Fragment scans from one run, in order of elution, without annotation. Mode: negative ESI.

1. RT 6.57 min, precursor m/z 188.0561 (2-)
(58.0285 16)
(72.0440 65)
(74.4638 16)
(77.7814 14)
(77.9473 20)
(85.0076 18)
(87.0078 999)
(93.2646 16)
(96.2299 17)
(98.0236 20)
(100.0395 680)
(101.0233 23)
(108.0496 14)
(108.1866 16)
(114.0550 14)
(116.0698 16)
(126.0552 626)
(131.0894 21)
(133.3371 17)
(144.0296 128)
(144.0660 486)
(144.1208 21)
(146.0807 17)
(155.5196 29)
(173.0685 100)
(183.7471 18)
(184.4873 14)
(188.0563 270)

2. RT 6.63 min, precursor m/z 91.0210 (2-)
(59.0126 24)
(59.9662 103)
(74.9898 999)
(75.9611 52)
(91.0211 164)
(93.0004 657)

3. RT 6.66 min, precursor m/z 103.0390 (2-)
(58.9394 11)
(59.0128 999)
(70.6978 10)
(71.2354 11)
(77.6083 10)
(77.9451 12)
(81.0153 13)
(84.8834 11)
(103.0391 245)
(107.8852 15)

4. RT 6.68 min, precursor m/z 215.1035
(86.0235 10)
(96.0439 13)
(114.0552 535)
(127.0868 16)
(159.0698 10)
(171.0418 11)
(171.0771 954)
(215.1038 999)

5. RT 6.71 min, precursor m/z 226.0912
(82.0288 207)
(83.0321 137)
(112.0395 15)
(114.0552 29)
(115.0588 13)
(128.0350 13)
(164.0907 14)
(181.0979 93)
(182.1013 790)
(182.1398 39)
(226.0914 999)

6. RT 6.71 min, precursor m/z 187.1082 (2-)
(58.0286 35)
(73.0397 133)
(73.7029 6)
(76.5649 7)
(77.8130 6)
(77.9461 9)
(84.0445 10)
(84.4917 6)
(96.9392 7)
(101.0709 8)
(107.8868 9)
(117.7957 6)
(130.0865 463)
(143.0704 8)
(143.1183 424)
(145.0613 11)
(172.2956 6)
(187.1086 999)

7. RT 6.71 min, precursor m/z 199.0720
(70.0285 7)
(80.8848 6)
(82.0287 88)
(84.0443 6)
(88.0394 78)
(93.0334 11)
(99.0555 49)
(110.0235 5)
(126.0428 7)
(127.0507 39)
(127.0868 8)
(133.0320 8)
(133.0427 7)
(155.0820 534)
(155.1723 8)
(169.0611 7)
(199.0723 999)

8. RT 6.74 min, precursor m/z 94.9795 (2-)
(76.9690 999)
(94.9796 413)

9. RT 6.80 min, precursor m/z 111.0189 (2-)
(54.1285 26)
(57.2225 21)
(58.9363 31)
(63.2343 23)
(68.9108 21)
(71.2448 30)
(71.2640 22)
(71.3084 23)
(74.3281 25)
(74.3715 26)
(74.3760 27)
(77.5352 23)
(77.5680 28)
(77.5731 27)
(77.5942 26)
(77.6144 27)
(77.6401 35)
(77.7909 31)
(77.8250 23)
(77.9435 22)
(81.0744 30)
(81.0803 25)
(81.1297 34)
(84.8013 31)
(84.8598 32)
(96.2291 33)
(107.8806 29)
(111.0191 999)

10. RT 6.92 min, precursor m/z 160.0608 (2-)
(70.0288 149)
(71.0494 10)
(72.0443 68)
(74.0237 999)
(86.3699 13)
(98.0238 219)
(98.0599 48)
(107.8870 12)
(116.0344 389)
(116.0490 75)
(121.7945 10)
(130.0502 36)
(133.1928 10)
(155.3603 11)
(160.0609 199)

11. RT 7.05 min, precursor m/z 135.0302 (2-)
(65.0134 78)
(66.0087 28)
(92.0244 673)
(133.0145 22)
(135.0305 999)

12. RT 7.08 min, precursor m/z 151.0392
(77.9441 23)
(84.9589 24)
(88.9587 19)
(93.0333 66)
(106.0412 35)
(107.0493 999)
(107.8830 23)
(108.0207 23)
(121.0283 35)
(123.0437 96)
(136.0153 66)
(137.0481 16)
(151.0394 657)

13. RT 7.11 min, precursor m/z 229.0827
(82.0289 80)
(84.0444 17)
(85.0397 56)
(112.0268 17)
(128.0346 44)
(141.0662 388)
(167.0458 28)
(167.0820 25)
(185.0565 999)
(199.0721 35)
(229.0832 270)

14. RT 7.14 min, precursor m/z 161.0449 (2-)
(57.0333 25)
(59.0128 275)
(69.0335 28)
(71.0128 427)
(72.9916 66)
(73.0285 842)
(74.0236 122)
(75.0268 70)
(77.7465 25)
(77.9438 22)
(77.9487 29)
(83.0125 30)
(85.0284 278)
(87.0078 750)
(89.0232 23)
(97.0282 39)
(99.0074 70)
(99.0268 26)
(101.0235 999)
(107.8858 22)
(113.0235 36)
(131.0337 40)
(133.4252 34)
(138.5752 28)
(143.0337 70)
(155.6245 23)
(159.0291 246)
(161.0451 787)

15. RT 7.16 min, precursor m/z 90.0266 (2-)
(61.5749 21)
(66.4618 21)
(71.1274 30)
(71.5780 28)
(74.3336 32)
(74.4955 37)
(77.5304 29)
(77.5351 27)
(77.5881 26)
(77.7470 28)
(77.7681 37)
(77.7983 23)
(77.9463 46)
(85.0118 27)
(90.0267 999)
(96.2295 36)
(107.8836 29)

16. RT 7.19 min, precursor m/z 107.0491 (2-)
(63.1692 7)
(70.4125 5)
(70.5418 6)
(76.8007 6)
(76.8931 7)
(77.9430 11)
(86.3626 11)
(88.6459 8)
(95.0501 7)
(107.0493 999)
(123.0443 41)

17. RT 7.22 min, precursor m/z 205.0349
(59.0125 29)
(71.0128 43)
(73.0284 86)
(85.0280 22)
(87.0078 76)
(101.0236 136)
(159.0297 39)
(161.0450 999)
(205.0353 141)

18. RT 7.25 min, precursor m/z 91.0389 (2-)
(58.0046 23)
(59.0128 399)
(59.9662 118)
(71.0125 25)
(72.9916 37)
(74.9898 999)
(75.9612 56)
(89.0230 36)
(93.0004 663)

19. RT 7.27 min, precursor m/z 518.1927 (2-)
(59.0125 351)
(64.4204 84)
(70.7018 80)
(71.0126 291)
(73.0284 505)
(77.7751 92)
(77.8289 77)
(81.3120 90)
(83.0124 93)
(85.1460 76)
(86.3713 105)
(97.0280 285)
(97.9995 114)
(101.0235 999)
(107.8836 80)
(107.8907 83)
(113.0228 340)
(121.8000 92)
(133.3888 106)
(143.0338 105)
(155.5821 105)
(161.0449 909)
(179.0545 114)
(209.1169 361)
(221.0665 514)
(323.0985 562)
(458.1689 89)
(665.2006 82)

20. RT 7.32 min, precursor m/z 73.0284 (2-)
(67.3301 6)
(73.0285 999)
(76.9874 6)
(76.9925 6)
(77.0217 6)
(77.0528 5)
(77.7550 6)
(77.7681 6)
(77.9471 11)
(80.4841 6)
(84.0662 7)
(84.2355 7)

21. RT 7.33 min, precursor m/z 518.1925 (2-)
(58.9401 75)
(59.0125 283)
(71.0128 426)
(73.0285 543)
(77.4664 80)
(77.9480 85)
(80.9205 86)
(83.0126 132)
(84.6359 84)
(84.6668 85)
(85.0281 135)
(97.0280 352)
(97.5039 85)
(97.9993 122)
(101.0237 905)
(102.4354 80)
(107.8873 83)
(113.0228 294)
(133.0484 108)
(143.0337 223)
(155.1920 104)
(161.0453 999)
(179.0544 81)
(209.1184 410)
(209.4537 87)
(221.0671 600)
(300.3217 152)
(323.0989 651)

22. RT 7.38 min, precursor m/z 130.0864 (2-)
(54.1310 5)
(56.4609 5)
(58.9421 5)
(70.7038 8)
(76.9454 6)
(77.1363 8)
(77.1407 6)
(77.1662 6)
(77.2365 6)
(80.5985 7)
(84.0810 8)
(84.2730 5)
(84.3045 7)
(86.3669 5)
(86.3728 8)
(88.0549 5)
(107.8915 6)
(121.7947 6)
(130.0865 999)
(133.4614 8)

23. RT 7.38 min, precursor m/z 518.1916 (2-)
(59.0127 385)
(64.4195 60)
(71.0124 327)
(73.0283 532)
(77.8644 68)
(81.0516 76)
(85.0282 72)
(93.1723 61)
(97.0286 462)
(97.9994 194)
(101.0234 999)
(102.5947 63)
(107.8852 63)
(113.0234 354)
(125.0229 63)
(133.1551 62)
(143.0338 101)
(155.3079 87)
(161.0449 818)
(179.0552 91)
(183.4975 75)
(209.1174 280)
(209.4557 64)
(221.0668 524)
(323.0988 588)
(353.1120 62)
(545.1596 60)
(665.2108 119)

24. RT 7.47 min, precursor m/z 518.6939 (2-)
(59.0127 262)
(71.0128 337)
(73.0285 521)
(77.7442 56)
(83.0124 153)
(85.0285 121)
(89.0232 76)
(97.0284 362)
(97.9995 173)
(101.0235 999)
(101.0990 53)
(102.0266 65)
(113.0235 418)
(114.0263 67)
(115.0382 69)
(143.0337 238)
(155.4465 58)
(161.0450 953)
(162.0474 166)
(183.6605 70)
(209.1185 282)
(210.1214 65)
(221.0671 484)
(323.0994 530)
(324.1001 226)
(353.6129 53)
(458.6729 137)
(503.1581 53)

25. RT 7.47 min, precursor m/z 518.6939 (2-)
(59.0129 213)
(64.4222 94)
(71.0126 335)
(73.0285 697)
(77.8223 124)
(77.8667 108)
(81.3960 102)
(85.0283 176)
(97.0283 344)
(98.0004 114)
(101.0235 999)
(107.8898 99)
(113.0232 331)
(121.7942 123)
(133.2220 107)
(143.0341 111)
(155.3876 113)
(161.0451 809)
(162.0491 107)
(183.5936 111)
(184.5039 103)
(209.1174 117)
(209.4508 108)
(221.0665 189)
(222.0706 99)
(323.0978 482)
(324.1031 162)
(458.6730 137)

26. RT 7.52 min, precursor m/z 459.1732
(71.0121 10)
(77.9478 11)
(80.8885 13)
(82.0284 59)
(85.0391 45)
(112.0264 13)
(128.0338 18)
(133.1777 16)
(141.0663 75)
(185.0563 428)
(210.8829 10)
(229.0830 999)
(385.8510 12)
(459.1674 18)

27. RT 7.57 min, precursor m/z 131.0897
(58.9410 8)
(67.0208 7)
(77.9108 8)
(85.0653 10)
(85.0917 10)
(118.9050 8)
(131.0901 999)

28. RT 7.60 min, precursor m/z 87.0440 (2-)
(52.4114 10)
(67.7452 13)
(71.2485 13)
(74.1883 15)
(74.3871 11)
(77.2625 14)
(77.4493 12)
(77.5811 14)
(77.6729 12)
(84.4957 13)
(84.5157 12)
(87.0441 999)

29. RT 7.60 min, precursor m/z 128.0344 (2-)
(54.1320 15)
(67.7465 12)
(70.7016 15)
(74.0742 14)
(76.9883 14)
(77.0347 26)
(77.0473 17)
(77.0840 15)
(80.4119 19)
(80.4427 14)
(80.5056 17)
(84.1508 17)
(84.1557 16)
(84.1672 14)
(84.1735 18)
(86.3709 17)
(88.1160 17)
(88.1571 20)
(92.3377 16)
(92.4061 17)
(101.7954 16)
(101.8229 15)
(101.8752 16)
(107.8902 20)
(119.2466 15)
(121.7941 21)
(128.0344 999)

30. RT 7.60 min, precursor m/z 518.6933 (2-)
(59.0127 178)
(68.3930 133)
(71.0126 450)
(73.0282 589)
(77.6006 178)
(77.6054 160)
(77.7052 140)
(77.9465 147)
(81.0858 155)
(84.8119 151)
(84.8174 157)
(93.0780 138)
(93.0841 167)
(97.0283 368)
(97.9994 143)
(101.0237 990)
(107.8877 139)
(113.0231 393)
(133.1342 187)
(155.2905 170)
(161.0448 999)
(209.1181 225)
(210.1211 133)
(220.0820 141)
(221.0663 410)
(300.3235 402)
(323.0974 586)
(324.1021 141)

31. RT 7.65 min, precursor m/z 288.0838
(61.9873 999)
(82.0289 58)
(181.0974 69)
(184.1904 11)
(200.0921 26)
(225.0883 366)
(258.0731 16)
(288.0820 11)

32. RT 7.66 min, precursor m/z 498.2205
(73.0396 12)
(81.1067 9)
(83.0236 11)
(85.0379 9)
(96.0078 49)
(98.0235 31)
(110.0236 42)
(111.0189 40)
(114.0551 174)
(125.0711 17)
(153.0298 12)
(165.0294 16)
(170.0565 411)
(182.0569 120)
(200.0674 283)
(213.1243 39)
(226.1572 11)
(228.0636 9)
(265.1325 9)
(270.1465 33)
(306.1465 39)
(321.1221 14)
(339.1294 57)
(350.1365 36)
(424.1884 50)
(436.1843 40)
(454.1961 108)
(498.2214 999)

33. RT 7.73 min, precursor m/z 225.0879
(52.0182 11)
(82.0288 368)
(110.0237 17)
(110.0601 10)
(111.0317 12)
(112.0394 42)
(114.0550 26)
(153.0663 18)
(163.0870 17)
(181.0979 925)
(225.0881 999)

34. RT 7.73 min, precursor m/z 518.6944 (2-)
(59.0125 394)
(71.0125 433)
(73.0281 424)
(76.9925 119)
(80.4516 112)
(84.0259 113)
(84.0665 126)
(84.0716 111)
(84.0979 121)
(84.1367 127)
(84.1498 110)
(84.2537 139)
(88.0946 115)
(97.0283 136)
(97.9998 146)
(101.0236 999)
(102.0265 130)
(113.0229 380)
(121.8013 160)
(143.0343 220)
(161.0448 699)
(184.0930 117)
(209.1162 162)
(221.0650 366)
(300.3726 112)
(323.0965 483)
(437.6624 120)
(1034.9935 117)

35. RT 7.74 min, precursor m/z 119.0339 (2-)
(59.0125 823)
(70.7025 695)
(74.1578 650)
(74.2604 518)
(74.2866 571)
(74.2907 627)
(77.5432 482)
(77.5543 824)
(77.5799 576)
(77.9508 637)
(81.0429 718)
(84.7670 999)
(84.7963 707)
(88.4965 593)
(88.7539 582)
(93.0294 619)
(93.0353 604)
(93.8547 595)
(97.6266 658)
(107.8894 536)
(119.0334 640)
(133.2697 799)

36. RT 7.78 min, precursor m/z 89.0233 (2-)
(52.7699 6)
(54.1285 6)
(54.4104 6)
(58.9383 6)
(58.9495 7)
(60.3543 5)
(64.4159 6)
(71.0127 39)
(71.2119 6)
(71.3520 6)
(74.2970 8)
(77.5355 7)
(77.5587 9)
(77.6948 9)
(77.6999 8)
(77.7349 6)
(77.7609 6)
(77.9459 9)
(81.0452 7)
(81.1853 8)
(81.1905 8)
(81.2077 6)
(84.9226 6)
(87.0077 14)
(89.0234 999)
(93.0593 7)
(101.2316 8)
(107.8825 10)

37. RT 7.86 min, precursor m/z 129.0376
(83.0321 12)
(129.0381 999)

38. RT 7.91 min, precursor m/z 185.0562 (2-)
(70.0287 25)
(74.0238 15)
(82.0288 125)
(84.0445 32)
(85.0397 99)
(98.0601 11)
(111.0555 14)
(112.0268 39)
(112.0393 12)
(113.0347 40)
(113.0710 60)
(114.0552 12)
(141.0662 999)
(185.0565 746)

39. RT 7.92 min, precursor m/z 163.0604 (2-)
(71.0128 84)
(71.0492 13)
(72.9921 9)
(73.0285 650)
(81.0336 46)
(83.0127 22)
(83.0492 13)
(99.0442 123)
(101.0235 18)
(109.0286 11)
(117.0551 8)
(143.0340 9)
(145.0499 384)
(163.0607 999)

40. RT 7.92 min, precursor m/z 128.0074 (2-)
(82.0288 999)

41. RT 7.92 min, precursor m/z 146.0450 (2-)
(54.1313 21)
(57.0333 93)
(70.0287 113)
(70.7034 19)
(72.0442 86)
(74.0237 999)
(77.4947 21)
(80.8634 19)
(80.8846 21)
(84.0445 392)
(84.6980 24)
(84.8143 25)
(86.3681 27)
(96.2317 20)
(98.0237 250)
(102.0185 65)
(104.0345 124)
(107.8870 25)
(111.2608 18)
(116.0344 449)
(133.2263 22)
(133.2363 18)
(146.0451 385)
(155.3983 32)

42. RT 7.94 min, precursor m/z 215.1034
(96.0439 10)
(114.0551 529)
(127.0868 24)
(153.0663 11)
(171.0771 909)
(183.7852 9)
(215.1037 999)

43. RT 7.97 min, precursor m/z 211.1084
(66.0339 16)
(68.0495 55)
(96.0443 25)
(98.0965 80)
(109.0398 47)
(111.0555 16)
(114.0556 26)
(123.0552 23)
(167.1185 999)
(211.1087 315)

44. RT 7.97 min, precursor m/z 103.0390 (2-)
(57.0335 999)
(59.0127 406)
(70.6949 45)
(74.0154 48)
(74.1978 46)
(74.2117 48)
(74.2318 42)
(74.2849 46)
(74.3013 45)
(74.3059 45)
(77.4746 44)
(77.4907 54)
(77.5647 46)
(77.6057 42)
(80.9623 45)
(84.7831 52)
(84.8030 50)
(84.8101 48)
(85.0285 542)
(86.3630 62)
(92.9063 46)
(92.9530 56)
(96.2238 48)
(97.6569 53)
(101.0230 248)
(103.0391 727)
(119.9573 49)
(121.7851 56)

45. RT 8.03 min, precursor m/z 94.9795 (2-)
(76.9690 999)
(94.9796 433)

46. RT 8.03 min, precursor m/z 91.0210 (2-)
(59.0124 39)
(59.9662 116)
(74.9897 999)
(75.9607 44)
(83.8558 11)
(91.0211 167)
(93.0003 711)

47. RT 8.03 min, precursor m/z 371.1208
(82.0288 48)
(84.0442 11)
(85.0398 36)
(112.0265 12)
(141.0662 113)
(185.0564 999)

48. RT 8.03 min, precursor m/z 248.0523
(61.9873 999)
(116.0340 16)
(141.0661 20)
(185.0565 148)

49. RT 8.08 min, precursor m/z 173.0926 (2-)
(68.6021 7)
(70.7022 8)
(71.4671 7)
(73.0397 91)
(74.5191 8)
(74.5451 8)
(77.7896 7)
(77.8057 7)
(77.8222 10)
(77.8271 8)
(80.5655 7)
(85.0130 7)
(85.0407 7)
(85.0480 9)
(89.0499 9)
(97.9173 8)
(101.1988 8)
(107.8893 8)
(113.0501 7)
(116.0708 450)
(119.7134 7)
(121.7958 7)
(129.1025 500)
(133.4079 9)
(155.6047 13)
(159.0757 9)
(173.0928 999)
(191.3723 7)

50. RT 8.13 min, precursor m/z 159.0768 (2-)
(58.9405 9)
(71.4130 8)
(71.4591 7)
(72.0443 14)
(74.4837 7)
(77.7063 6)
(77.7161 7)
(77.7567 11)
(77.8049 6)
(77.8093 9)
(77.8144 10)
(77.8195 6)
(81.1919 6)
(81.2508 8)
(81.3070 7)
(81.4199 7)
(86.3694 8)
(87.0553 60)
(88.0394 416)
(93.2649 6)
(97.8754 6)
(98.0599 36)
(115.0868 260)
(133.4510 10)
(138.5741 7)
(138.5849 7)
(155.6589 11)
(159.0770 999)

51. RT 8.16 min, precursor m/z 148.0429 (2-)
(54.1308 94)
(61.2549 82)
(65.2317 80)
(70.7015 78)
(74.6750 85)
(77.6524 94)
(77.7519 77)
(77.7666 104)
(77.7902 94)
(77.9352 76)
(100.0390 183)
(133.4323 112)
(133.8440 75)
(148.0425 999)
(155.6367 147)
(155.7140 83)
(157.8218 76)

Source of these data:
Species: Homo sapiens
Instrument: Thermo Q Exactive HF hybrid Orbitrap
Study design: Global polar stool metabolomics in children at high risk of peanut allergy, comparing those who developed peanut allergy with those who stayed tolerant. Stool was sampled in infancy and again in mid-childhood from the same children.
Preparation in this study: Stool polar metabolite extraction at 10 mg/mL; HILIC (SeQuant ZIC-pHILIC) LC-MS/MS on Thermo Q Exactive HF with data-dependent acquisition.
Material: feces
Time: infancy
Clinical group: peanut allergic
Sample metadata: chromatography: HILIC; SeQuant ZIC-pHILIC (150 x 2.1 mm,5um)
Study: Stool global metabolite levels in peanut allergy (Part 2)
